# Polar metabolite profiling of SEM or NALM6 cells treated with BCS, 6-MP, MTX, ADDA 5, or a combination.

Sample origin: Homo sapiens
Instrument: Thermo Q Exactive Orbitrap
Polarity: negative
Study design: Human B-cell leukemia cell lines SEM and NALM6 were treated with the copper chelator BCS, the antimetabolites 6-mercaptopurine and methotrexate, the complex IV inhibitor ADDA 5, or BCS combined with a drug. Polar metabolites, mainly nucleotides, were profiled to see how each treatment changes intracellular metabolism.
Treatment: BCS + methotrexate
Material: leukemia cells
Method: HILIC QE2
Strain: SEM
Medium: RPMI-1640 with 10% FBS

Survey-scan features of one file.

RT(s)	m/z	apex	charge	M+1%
483	121.042	4.6e5	-	-
483	397.008	3.2e5	-	-
483	111.021	3.0e5	-	-
483	328.068	2.7e5	-	-
483	189.022	2.7e5	-	-
483	204.052	1.9e5	-	-
483	476.072	1.7e5	-	-
483	378.997	1.5e5	-	-
484	455.040	5.6e5	1	23
484	287.052	4.7e5	1	19
484	318.064	2.2e5	-	-
484	232.047	2.6e5	-	-
484	152.060	2.5e5	-	-
484	542.045	1.9e5	-	-
484	124.024	1.5e5	-	-
484	184.026	1.4e5	-	-
486	320.063	1.9e6	1	17
486	229.959	7.8e5	-	-
486	290.057	3.8e5	-	-
486	403.556	3.7e5	2	31
486	247.063	2.7e5	-	-
486	319.068	2.3e5	-	-
486	263.077	2.1e5	-	-
486	164.039	2.0e5	-	-
486	231.032	1.8e5	-	-
486	394.080	1.7e5	-	-
486	563.949	1.5e5	-	-
487	291.053	1.6e6	1	11
487	71.014	7.2e5	-	-
487	402.991	6.5e5	1	15
487	808.122	3.1e5	-	-
487	233.155	2.0e5	-	-
487	314.052	1.8e5	-	-
487	411.089	1.6e5	-	-
487	401.084	1.5e5	-	-
487	254.698	1.3e5	-	-
489	133.016	2.2e6	-	-
489	94.981	2.2e6	-	-
489	393.079	3.3e5	-	-
489	415.100	2.6e5	1	12
